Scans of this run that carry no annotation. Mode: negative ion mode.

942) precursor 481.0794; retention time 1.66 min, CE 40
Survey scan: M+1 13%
59.014;2,126.023;2,153.068;4,201.072;25,202.079;100
202.976;2,203.087;85,235.071;6,235.990;2,461.652;2

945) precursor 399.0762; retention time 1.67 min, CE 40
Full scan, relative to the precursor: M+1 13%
57.921;2,108.007;3,153.067;6,201.072;24,202.079;100
202.103;4,203.087;85,235.071;5,254.879;2,393.307;2

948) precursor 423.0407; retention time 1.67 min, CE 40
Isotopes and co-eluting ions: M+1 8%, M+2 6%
57.976;4,168.916;3,201.072;20,202.079;100,203.087;79
212.174;2,288.885;2,295.977;3

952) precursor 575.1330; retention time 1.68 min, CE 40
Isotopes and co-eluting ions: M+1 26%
59.014;2,61.989;3,77.999;3,201.071;25,202.079;100
202.103;4,203.087;90,329.125;2,501.400;2,520.776;2

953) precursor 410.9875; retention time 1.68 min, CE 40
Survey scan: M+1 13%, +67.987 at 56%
53.976;2,59.014;5,78.979;2,141.018;2,172.031;2
201.072;23,202.079;100,202.977;2,203.087;85,246.982;5

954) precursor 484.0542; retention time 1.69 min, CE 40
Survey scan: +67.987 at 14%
61.988;8,201.072;23,202.079;100,203.087;72,238.045;3
413.330;2

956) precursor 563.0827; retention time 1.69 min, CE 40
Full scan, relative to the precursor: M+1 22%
59.014;3,128.070;2,153.068;3,182.108;2,201.072;28
202.079;100,202.103;5,203.087;88

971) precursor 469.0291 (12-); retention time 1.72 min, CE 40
51.871;3,59.014;5,97.499;3,141.017;10,201.072;25
202.079;100,203.087;83,548.181;3,2193.917;3,2856.849;3

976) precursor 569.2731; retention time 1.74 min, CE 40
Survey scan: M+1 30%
61.988;4,152.996;3,201.071;26,202.079;100,202.978;2
203.052;2,203.087;88,208.111;2,253.216;3,569.275;3

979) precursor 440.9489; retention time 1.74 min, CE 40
176.930;4,194.941;5,201.072;25,202.079;100,202.978;2
203.053;2,203.087;85,276.890;3,276.943;2,358.892;4

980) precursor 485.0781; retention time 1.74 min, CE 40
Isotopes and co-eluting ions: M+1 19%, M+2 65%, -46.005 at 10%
59.014;8,87.106;2,141.016;2,201.072;24,202.079;100
203.087;88

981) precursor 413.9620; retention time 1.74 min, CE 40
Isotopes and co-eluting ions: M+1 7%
61.989;6,201.072;22,202.058;2,202.079;100,203.052;2
203.087;90

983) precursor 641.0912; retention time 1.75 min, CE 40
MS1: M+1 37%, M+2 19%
61.989;2,77.898;2,201.072;23,202.079;100,202.103;4
202.978;3,203.087;84,503.173;2,544.052;2,548.514;2

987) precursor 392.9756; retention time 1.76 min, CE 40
61.989;3,89.876;2,145.091;2,146.965;3,201.072;26
202.079;100,202.979;4,203.087;85,209.868;2,219.080;2

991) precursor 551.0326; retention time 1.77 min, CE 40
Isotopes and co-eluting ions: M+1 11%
59.014;4,141.017;3,165.797;2,201.072;27,201.889;2
202.079;100,202.978;2,203.087;82,218.761;2,309.902;2

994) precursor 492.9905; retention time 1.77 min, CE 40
59.014;3,62.058;2,201.071;23,202.079;100,203.087;82
216.835;2,246.981;3,275.218;2,328.986;4,416.989;2

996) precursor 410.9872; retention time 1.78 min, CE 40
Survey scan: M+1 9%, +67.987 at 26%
59.014;16,64.890;3,87.892;3,141.017;14,201.071;21
202.079;100,202.976;3,203.087;76,246.982;15,278.151;3

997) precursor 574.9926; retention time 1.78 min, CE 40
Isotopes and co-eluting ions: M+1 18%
141.017;4,201.072;22,202.079;100,203.087;85,246.983;3

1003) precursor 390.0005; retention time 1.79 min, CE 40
53.975;3,61.988;18,143.992;8,172.224;3,201.072;23
202.079;100,202.103;4,203.087;90,258.224;3

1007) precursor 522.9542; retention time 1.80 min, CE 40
83.886;3,176.930;4,194.941;3,201.072;23,202.079;100
203.087;78,276.940;3,358.892;6,358.948;3

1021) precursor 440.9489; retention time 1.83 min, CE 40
176.929;4,194.942;2,201.071;24,202.079;100,203.087;81
268.852;2,276.943;3,294.899;3,320.191;2,358.897;3

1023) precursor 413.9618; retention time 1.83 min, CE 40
61.989;7,89.937;2,116.857;2,201.072;24,202.053;2
202.079;100,203.052;3,203.087;83

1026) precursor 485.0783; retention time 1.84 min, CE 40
59.014;11,98.988;2,141.017;3,196.978;2,201.071;20
202.079;100,203.087;85,241.885;2,433.650;2

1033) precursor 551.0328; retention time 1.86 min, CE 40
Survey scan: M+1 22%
59.014;4,61.988;3,77.000;2,104.898;2,141.017;6
153.819;2,189.223;2,201.072;26,202.079;100,203.087;87

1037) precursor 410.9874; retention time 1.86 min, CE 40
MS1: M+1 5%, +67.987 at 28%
59.014;12,99.883;2,127.140;2,141.017;6,201.072;24
202.079;100,203.087;86,219.083;3,246.982;11,256.723;2

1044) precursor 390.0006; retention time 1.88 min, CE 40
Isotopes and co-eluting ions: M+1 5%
61.988;9,71.088;2,75.108;2,128.147;2,138.841;2
143.991;3,201.072;22,202.079;100,202.103;4,203.087;79

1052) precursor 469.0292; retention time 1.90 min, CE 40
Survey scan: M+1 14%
59.014;9,61.988;2,69.096;2,141.017;8,201.072;24
202.079;100,202.103;4,203.087;82,223.020;2,280.130;2

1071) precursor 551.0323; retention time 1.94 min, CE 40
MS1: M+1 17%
59.014;6,141.018;7,182.801;2,201.072;26,202.059;2
202.079;100,203.087;76,333.746;2

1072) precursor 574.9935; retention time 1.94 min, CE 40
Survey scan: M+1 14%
59.014;2,201.071;25,202.079;100,203.087;83,246.980;3
311.792;2,328.987;4

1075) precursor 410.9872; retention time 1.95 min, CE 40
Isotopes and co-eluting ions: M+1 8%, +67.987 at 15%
59.014;6,141.017;4,201.072;27,202.079;100,202.978;2
203.087;78,246.981;6,248.995;2,378.150;2

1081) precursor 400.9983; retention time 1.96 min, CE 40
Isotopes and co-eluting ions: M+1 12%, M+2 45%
59.014;2,120.991;2,194.982;6,201.072;25,202.079;100
202.114;2,203.087;88,219.079;2,236.993;3,301.904;2

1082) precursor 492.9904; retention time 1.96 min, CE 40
59.014;2,201.071;27,202.030;2,202.058;3,202.079;100
202.977;2,203.087;85,246.981;3,328.985;2,463.652;2

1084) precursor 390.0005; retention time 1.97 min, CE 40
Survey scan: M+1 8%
61.988;9,143.992;3,195.867;1,201.072;27,202.079;100
202.978;2,203.052;2,203.087;93,203.122;2

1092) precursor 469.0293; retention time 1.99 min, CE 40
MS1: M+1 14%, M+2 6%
59.014;7,92.035;2,141.017;9,199.183;2,200.949;2
201.072;28,202.079;100,202.978;3,203.087;93,219.082;2

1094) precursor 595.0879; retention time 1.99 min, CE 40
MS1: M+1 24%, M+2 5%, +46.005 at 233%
135.032;4,157.013;2,201.072;20,202.079;100,202.114;2
202.978;3,203.087;81,219.082;2,229.078;2,267.073;4

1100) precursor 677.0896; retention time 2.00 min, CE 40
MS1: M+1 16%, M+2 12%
135.031;3,201.072;25,202.079;100,203.087;85,267.072;3
339.792;2

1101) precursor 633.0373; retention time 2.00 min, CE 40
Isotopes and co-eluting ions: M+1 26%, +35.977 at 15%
82.025;2,90.953;2,141.017;5,157.013;3,201.072;24
202.079;100,203.053;2,203.087;85,266.830;2,440.738;2

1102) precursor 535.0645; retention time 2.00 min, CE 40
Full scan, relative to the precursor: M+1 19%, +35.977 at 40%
157.014;6,197.164;2,200.128;2,201.071;26,202.079;100
202.103;4,203.087;84,214.814;2,224.018;2,280.738;2

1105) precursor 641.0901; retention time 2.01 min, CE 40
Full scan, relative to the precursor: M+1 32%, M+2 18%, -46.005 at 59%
94.997;2,166.139;2,201.072;23,202.079;100,202.103;4
202.978;2,203.087;80,205.227;2,291.239;2,628.315;2

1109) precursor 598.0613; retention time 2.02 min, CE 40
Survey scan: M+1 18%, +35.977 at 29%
61.988;4,201.072;28,202.079;100,203.087;85,267.071;3
312.719;2

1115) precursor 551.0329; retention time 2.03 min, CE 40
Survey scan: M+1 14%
59.014;6,61.989;2,141.017;7,164.884;2,201.072;23
202.079;100,203.087;86,291.683;2,311.339;2,393.176;2

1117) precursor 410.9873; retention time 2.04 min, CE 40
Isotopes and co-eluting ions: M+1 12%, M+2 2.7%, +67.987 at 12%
59.014;12,141.017;9,201.072;23,202.079;100,202.103;5
203.087;83,219.083;2,246.981;13,328.983;4,355.258;2

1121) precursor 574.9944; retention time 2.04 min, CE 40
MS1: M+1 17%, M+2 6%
59.014;3,201.028;2,201.071;25,202.079;100,203.087;88
246.981;4

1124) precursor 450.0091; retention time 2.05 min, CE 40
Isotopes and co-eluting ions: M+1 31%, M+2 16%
61.988;10,201.025;2,201.072;23,202.058;2,202.079;100
202.980;3,203.087;88,223.246;2,230.965;2

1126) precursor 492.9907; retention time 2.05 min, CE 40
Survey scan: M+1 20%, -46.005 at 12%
59.014;4,104.033;2,201.072;27,202.079;100,203.087;83
246.981;6,328.986;3

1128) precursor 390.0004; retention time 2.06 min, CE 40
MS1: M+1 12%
61.988;13,109.087;2,143.992;5,201.072;25,202.079;100
203.087;84,317.956;2

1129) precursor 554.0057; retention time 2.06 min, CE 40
61.989;8,143.993;3,159.896;2,201.072;25,202.079;100
203.051;3,203.087;87

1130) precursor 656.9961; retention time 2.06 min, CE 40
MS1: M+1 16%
61.988;2,141.017;2,201.071;24,202.079;100,203.051;3
203.087;74,246.979;3,267.866;2,328.980;2,450.512;2

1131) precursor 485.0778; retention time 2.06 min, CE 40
59.014;8,61.989;7,141.016;3,201.072;26,202.079;100
202.103;5,202.978;3,203.087;79,219.081;2,289.068;3

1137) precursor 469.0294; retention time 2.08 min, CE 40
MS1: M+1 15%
59.014;12,67.918;2,95.054;2,141.017;13,145.980;3
201.071;25,202.079;100,202.103;4,203.087;77,325.397;2

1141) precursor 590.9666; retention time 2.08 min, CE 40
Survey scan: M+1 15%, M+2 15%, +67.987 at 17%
59.014;3,79.980;2,201.023;2,201.072;22,202.079;100
203.087;82,246.981;3,328.988;2

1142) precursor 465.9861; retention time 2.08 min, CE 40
61.988;5,79.094;2,201.029;3,201.072;20,202.079;100
203.055;2,203.087;85,391.383;2,457.513;2

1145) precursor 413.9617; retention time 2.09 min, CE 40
61.988;4,196.097;2,201.072;26,202.079;100,202.103;3
203.087;82,235.268;2

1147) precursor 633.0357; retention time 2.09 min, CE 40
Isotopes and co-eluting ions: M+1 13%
59.014;3,61.988;4,70.022;2,141.017;5,170.909;2
201.072;21,202.079;100,203.087;84,219.082;3,296.258;2

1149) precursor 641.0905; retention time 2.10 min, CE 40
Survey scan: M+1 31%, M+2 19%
61.989;2,146.017;2,154.922;2,201.026;2,201.072;29
202.079;100,202.978;2,203.087;85,272.797;2

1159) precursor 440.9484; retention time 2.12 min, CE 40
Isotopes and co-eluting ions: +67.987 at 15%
176.929;3,194.940;3,201.072;24,202.079;100,203.087;84
276.943;3,294.900;2,358.889;3,400.393;2

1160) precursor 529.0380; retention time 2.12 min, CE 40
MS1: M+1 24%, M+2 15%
201.026;6,201.071;22,202.079;100,203.087;79,219.084;2
328.132;2,403.308;2

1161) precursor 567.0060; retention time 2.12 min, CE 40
59.014;3,59.982;2,141.018;3,186.857;2,201.072;21
202.054;3,202.079;100,203.087;81,313.777;2,502.745;2

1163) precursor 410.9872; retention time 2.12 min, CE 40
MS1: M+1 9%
59.014;11,141.018;8,145.903;2,151.815;2,201.071;24
202.079;100,202.977;2,203.087;90,219.081;2,246.981;8

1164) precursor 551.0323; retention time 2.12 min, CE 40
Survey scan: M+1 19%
59.014;7,141.017;7,201.072;26,202.079;100,203.087;82
223.021;2,265.188;2,366.163;2

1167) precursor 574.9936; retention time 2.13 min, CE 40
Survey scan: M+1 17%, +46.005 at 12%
59.014;3,141.017;3,182.988;2,201.071;25,202.079;100
203.054;2,203.087;83,219.082;2,246.980;2,328.985;4

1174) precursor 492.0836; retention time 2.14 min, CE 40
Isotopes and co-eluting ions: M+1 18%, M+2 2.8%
59.014;5,141.017;3,147.046;5,164.072;18,201.071;24
202.057;2,202.079;100,203.087;82,246.075;9

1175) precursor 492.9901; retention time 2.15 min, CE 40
59.014;2,91.113;2,147.045;2,164.072;4,177.865;2
201.072;26,202.079;100,203.087;84,247.075;2,340.826;2

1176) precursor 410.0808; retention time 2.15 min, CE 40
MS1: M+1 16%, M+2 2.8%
59.014;3,72.009;2,141.017;3,147.046;6,164.072;25
201.072;20,202.079;100,202.978;2,203.087;84,246.074;9

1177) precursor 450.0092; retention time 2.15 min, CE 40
61.988;3,110.958;2,164.072;6,201.027;3,201.072;25
202.079;100,203.052;2,203.087;93,246.075;4,423.722;2

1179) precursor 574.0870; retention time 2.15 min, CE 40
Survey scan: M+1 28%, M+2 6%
59.014;4,61.988;3,141.018;3,147.046;3,164.072;7
201.071;26,202.079;100,203.087;84,246.075;5,373.797;2

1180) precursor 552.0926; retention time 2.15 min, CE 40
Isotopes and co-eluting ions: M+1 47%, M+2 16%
59.014;3,164.072;4,201.026;3,201.071;26,202.079;100
202.977;2,203.087;85,306.084;6,368.049;2,454.159;2

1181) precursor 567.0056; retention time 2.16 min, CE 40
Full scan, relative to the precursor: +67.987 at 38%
53.966;2,59.014;2,164.071;4,198.215;2,201.025;3
201.072;24,202.079;100,203.087;84,217.004;2,322.061;5

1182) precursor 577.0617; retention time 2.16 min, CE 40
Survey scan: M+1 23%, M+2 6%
61.988;6,99.854;2,128.005;2,143.991;2,192.849;2
201.072;24,202.079;100,203.087;81,249.050;2,542.906;2

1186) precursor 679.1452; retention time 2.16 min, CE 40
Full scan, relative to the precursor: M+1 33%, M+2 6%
61.989;4,147.045;10,164.072;33,201.072;22,202.079;100
203.087;86,236.945;3,246.075;14,351.134;11

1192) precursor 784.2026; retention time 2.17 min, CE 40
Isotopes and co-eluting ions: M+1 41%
61.988;8,147.046;12,164.072;41,201.072;24,202.079;100
203.087;84,206.873;3,246.075;9,351.135;17,513.533;3

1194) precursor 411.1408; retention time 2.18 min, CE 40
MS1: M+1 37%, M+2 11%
72.009;11,147.046;23,164.072;40,185.006;9,201.072;28
202.079;100,202.979;4,203.087;86,304.234;3,411.143;45

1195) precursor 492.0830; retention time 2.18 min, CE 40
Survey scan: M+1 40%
72.009;4,147.044;18,164.072;30,185.006;4,201.071;31
202.079;100,203.087;79,224.027;4,306.084;10,411.140;28

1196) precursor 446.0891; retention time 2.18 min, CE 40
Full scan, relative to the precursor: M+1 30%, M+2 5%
85.945;16,164.073;7,201.072;25,202.079;100,203.087;92
249.008;7,294.007;5,299.021;6,386.069;6,404.082;10

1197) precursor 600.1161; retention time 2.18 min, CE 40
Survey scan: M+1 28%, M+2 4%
61.988;40,70.951;3,164.072;7,201.072;20,202.056;6
202.079;100,203.087;83,249.049;21,413.147;4

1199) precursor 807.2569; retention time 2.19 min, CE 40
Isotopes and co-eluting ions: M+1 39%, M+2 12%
72.009;9,78.031;3,147.045;34,164.072;100,201.072;27
201.961;3,202.079;96,203.087;85,246.074;4,351.132;66

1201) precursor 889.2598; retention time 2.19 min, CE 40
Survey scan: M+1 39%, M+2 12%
61.988;6,147.045;15,164.072;56,201.071;27,202.079;100
203.087;80,246.075;5,351.133;29,436.865;3,826.456;3

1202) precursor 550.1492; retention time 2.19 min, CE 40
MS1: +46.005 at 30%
147.045;5,164.072;18,173.986;6,201.072;26,201.993;9
202.079;100,203.087;80,204.009;5,250.014;14,385.072;12

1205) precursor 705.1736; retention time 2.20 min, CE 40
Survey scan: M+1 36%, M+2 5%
61.988;45,164.072;8,201.071;25,202.079;100,202.103;4
203.087;84,249.049;29,511.118;3,518.200;7,640.218;3

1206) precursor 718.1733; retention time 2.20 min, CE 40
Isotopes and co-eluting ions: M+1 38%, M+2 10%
61.989;9,72.009;3,147.045;11,164.072;40,201.071;23
202.079;100,203.087;76,246.075;7,287.149;2,351.134;20

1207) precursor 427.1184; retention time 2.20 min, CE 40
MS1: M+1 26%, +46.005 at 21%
66.020;3,72.009;6,147.045;18,164.072;21,196.971;3
201.072;23,202.079;100,202.103;4,203.087;77,427.119;39

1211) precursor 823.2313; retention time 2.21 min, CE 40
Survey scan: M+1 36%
61.989;9,72.009;7,147.045;16,164.072;52,201.071;27
202.079;100,203.087;83,246.072;4,351.133;32,521.403;4

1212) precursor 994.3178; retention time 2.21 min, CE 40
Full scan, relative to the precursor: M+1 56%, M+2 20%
61.989;10,147.046;12,164.072;38,201.072;28,202.079;100
203.087;81,234.154;4,278.165;4,351.133;31,550.028;4

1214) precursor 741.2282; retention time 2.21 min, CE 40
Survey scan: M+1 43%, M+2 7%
61.989;4,72.009;4,117.910;3,147.045;12,160.191;3
164.072;35,201.071;21,202.079;100,203.087;77,351.133;22

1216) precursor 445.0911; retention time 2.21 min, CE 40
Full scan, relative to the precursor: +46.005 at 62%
84.947;7,173.986;9,191.998;4,201.072;25,201.992;10
202.079;100,203.087;84,204.008;5,250.014;17,385.074;4

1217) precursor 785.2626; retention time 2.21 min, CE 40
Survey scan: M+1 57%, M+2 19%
61.989;7,147.045;10,164.072;27,165.076;8,185.006;6
201.071;30,202.079;100,203.087;84,411.142;7,516.198;23

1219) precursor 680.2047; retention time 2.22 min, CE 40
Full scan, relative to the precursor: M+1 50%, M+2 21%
72.009;4,147.045;14,164.072;34,201.071;22,202.079;100
203.087;85,224.027;6,411.139;19,516.199;10,548.665;4

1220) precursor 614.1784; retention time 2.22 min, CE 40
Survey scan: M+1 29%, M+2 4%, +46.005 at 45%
72.009;5,147.046;10,164.072;21,201.071;29,202.079;100
202.103;5,203.087;80,427.122;18,532.179;11,606.895;4

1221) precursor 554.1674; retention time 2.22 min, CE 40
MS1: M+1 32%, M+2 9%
55.928;3,147.046;7,164.057;5,164.071;23,192.041;3
201.072;25,202.079;100,203.087;87,210.210;4,351.133;14

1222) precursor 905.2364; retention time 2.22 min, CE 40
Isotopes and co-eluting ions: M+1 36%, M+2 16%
61.988;7,117.941;3,147.045;7,164.072;32,201.071;23
202.079;100,203.087;90,269.267;4,351.134;19,661.555;4

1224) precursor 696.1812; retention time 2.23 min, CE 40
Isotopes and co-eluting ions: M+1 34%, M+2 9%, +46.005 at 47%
61.988;5,147.045;9,164.071;17,201.072;24,202.079;100
203.087;77,299.957;4,427.118;17,532.178;7,606.886;4

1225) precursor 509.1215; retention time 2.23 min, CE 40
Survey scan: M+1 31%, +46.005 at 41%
72.009;4,147.046;5,154.978;3,164.072;13,201.071;27
202.079;100,202.976;3,203.086;77,322.063;7,427.119;17

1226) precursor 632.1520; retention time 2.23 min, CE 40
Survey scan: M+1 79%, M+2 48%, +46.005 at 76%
61.988;7,141.875;3,163.071;3,164.072;5,201.072;22
202.079;100,202.978;3,203.087;79,404.081;4,551.144;4

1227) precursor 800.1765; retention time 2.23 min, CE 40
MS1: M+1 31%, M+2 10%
61.989;10,147.045;4,164.072;17,200.922;4,201.072;24
202.079;100,203.087;79,241.161;3,483.740;4,532.179;9

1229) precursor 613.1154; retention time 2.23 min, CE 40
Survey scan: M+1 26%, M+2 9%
100.015;3,147.045;5,164.071;21,201.072;25,202.079;100
203.087;79,246.075;8,351.134;7,414.414;3,448.432;4

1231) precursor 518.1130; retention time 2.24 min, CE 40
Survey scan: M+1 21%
61.988;29,96.889;4,124.986;3,201.072;20,202.056;7
202.079;100,203.087;93,249.050;9,409.053;4

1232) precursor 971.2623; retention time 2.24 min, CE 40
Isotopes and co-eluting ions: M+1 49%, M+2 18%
61.989;7,147.045;5,164.072;16,187.181;3,188.023;4
201.070;20,202.079;100,203.087;86,351.134;7,833.140;4

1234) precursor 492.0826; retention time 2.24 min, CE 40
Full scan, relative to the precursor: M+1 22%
59.014;9,93.885;3,141.018;8,147.045;8,164.072;40
201.072;19,202.079;100,203.088;75,246.075;27,289.836;4

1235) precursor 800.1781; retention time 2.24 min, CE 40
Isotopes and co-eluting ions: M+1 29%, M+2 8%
61.989;8,100.115;3,164.072;17,201.072;23,202.079;100
203.087;84,215.038;3,246.075;5,351.132;9,788.638;3

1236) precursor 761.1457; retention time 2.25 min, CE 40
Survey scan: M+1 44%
61.988;5,147.045;4,164.072;15,201.072;21,202.079;100
203.087;74,257.271;3,411.141;7,521.540;4,680.567;3

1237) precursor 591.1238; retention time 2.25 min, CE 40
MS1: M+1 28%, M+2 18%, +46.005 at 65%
147.045;4,164.072;11,201.071;29,202.079;100,203.087;79
322.061;7,427.121;6,549.307;3,567.894;4

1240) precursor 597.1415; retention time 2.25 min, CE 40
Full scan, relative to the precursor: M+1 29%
61.988;3,147.046;11,164.072;54,201.072;23,202.079;100
202.976;5,203.087;76,246.075;16,252.797;3,351.133;19

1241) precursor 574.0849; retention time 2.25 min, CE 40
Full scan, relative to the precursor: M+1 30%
59.014;4,61.988;4,101.076;4,147.045;5,164.072;16
201.071;23,202.079;100,203.087;96,306.083;4,411.142;7

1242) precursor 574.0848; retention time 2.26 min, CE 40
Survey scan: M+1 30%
59.014;7,61.988;6,141.018;6,147.045;4,164.072;21
201.073;20,202.079;100,203.087;87,237.936;4,246.076;13

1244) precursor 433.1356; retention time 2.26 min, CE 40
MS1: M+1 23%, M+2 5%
58.928;3,147.045;12,164.072;41,201.071;27,202.079;100
202.103;6,203.087;73,246.075;4,351.132;12,417.273;3

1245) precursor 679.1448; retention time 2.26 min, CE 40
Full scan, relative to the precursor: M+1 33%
61.989;5,72.009;4,141.021;4,147.045;7,164.072;22
201.072;22,202.079;100,203.087;82,246.076;6,351.137;5

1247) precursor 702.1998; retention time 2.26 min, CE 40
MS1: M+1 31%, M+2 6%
61.989;7,147.046;3,164.072;12,188.003;3,201.072;24
202.079;100,203.087;80,235.806;3,281.050;3,351.133;8

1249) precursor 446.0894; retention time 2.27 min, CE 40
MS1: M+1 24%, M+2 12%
156.977;3,169.940;3,201.071;19,202.079;100,203.087;75

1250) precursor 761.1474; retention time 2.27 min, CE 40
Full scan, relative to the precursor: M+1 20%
61.989;3,129.933;3,146.968;3,164.072;8,201.071;25
202.079;100,203.087;88,219.970;3,280.853;4,409.979;4

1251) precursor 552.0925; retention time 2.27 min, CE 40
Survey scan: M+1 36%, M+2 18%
59.014;4,101.925;3,130.088;3,147.045;4,164.071;6
201.071;23,202.079;100,202.103;6,203.087;84,306.085;6

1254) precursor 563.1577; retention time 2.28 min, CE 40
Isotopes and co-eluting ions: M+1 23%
61.988;4,130.087;17,147.046;3,164.072;19,201.073;23
202.079;100,202.103;6,203.087;79,212.090;4,317.149;8

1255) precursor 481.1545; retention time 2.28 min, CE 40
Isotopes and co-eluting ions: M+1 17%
59.014;4,130.087;21,147.045;4,164.072;27,169.200;3
201.071;29,202.079;100,203.087;84,212.089;4,317.148;17

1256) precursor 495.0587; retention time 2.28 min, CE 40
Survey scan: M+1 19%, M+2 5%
57.973;3,61.988;10,143.992;4,201.072;29,202.079;100
203.087;79,249.048;4,259.866;3,264.193;3,434.362;4

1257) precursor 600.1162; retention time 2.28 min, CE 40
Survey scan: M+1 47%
61.989;6,130.088;19,201.072;33,202.054;3,202.079;100
203.087;76,235.086;3,283.165;14,378.992;3,405.784;3

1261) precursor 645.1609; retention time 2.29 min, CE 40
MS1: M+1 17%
61.988;4,104.946;3,130.088;7,164.072;6,201.071;23
202.079;100,203.087;77,212.091;4,317.147;3,450.487;3

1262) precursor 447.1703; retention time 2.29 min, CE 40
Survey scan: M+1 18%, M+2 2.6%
59.014;3,110.960;2,130.087;100,176.801;2,201.072;19
202.079;71,202.103;4,203.086;66,212.090;16,283.163;27

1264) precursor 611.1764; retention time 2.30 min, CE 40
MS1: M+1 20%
59.014;2,61.989;2,98.885;2,130.087;22,201.072;27
202.079;100,202.978;2,203.087;85,212.091;8,283.164;6

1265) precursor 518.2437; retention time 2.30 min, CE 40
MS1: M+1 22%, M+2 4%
130.087;76,201.025;3,201.072;26,202.079;100,202.976;2
203.023;2,203.087;83,212.091;4,272.100;2,283.164;33

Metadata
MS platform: Thermo Orbitrap Exploris 120
Run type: pooled QC
Sample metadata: material: Tumor cells; chromatography: HILIC; Atlantis Premier BEH Z-HILIC Column (2.1 × 100 mm, 1.7 μm)
Data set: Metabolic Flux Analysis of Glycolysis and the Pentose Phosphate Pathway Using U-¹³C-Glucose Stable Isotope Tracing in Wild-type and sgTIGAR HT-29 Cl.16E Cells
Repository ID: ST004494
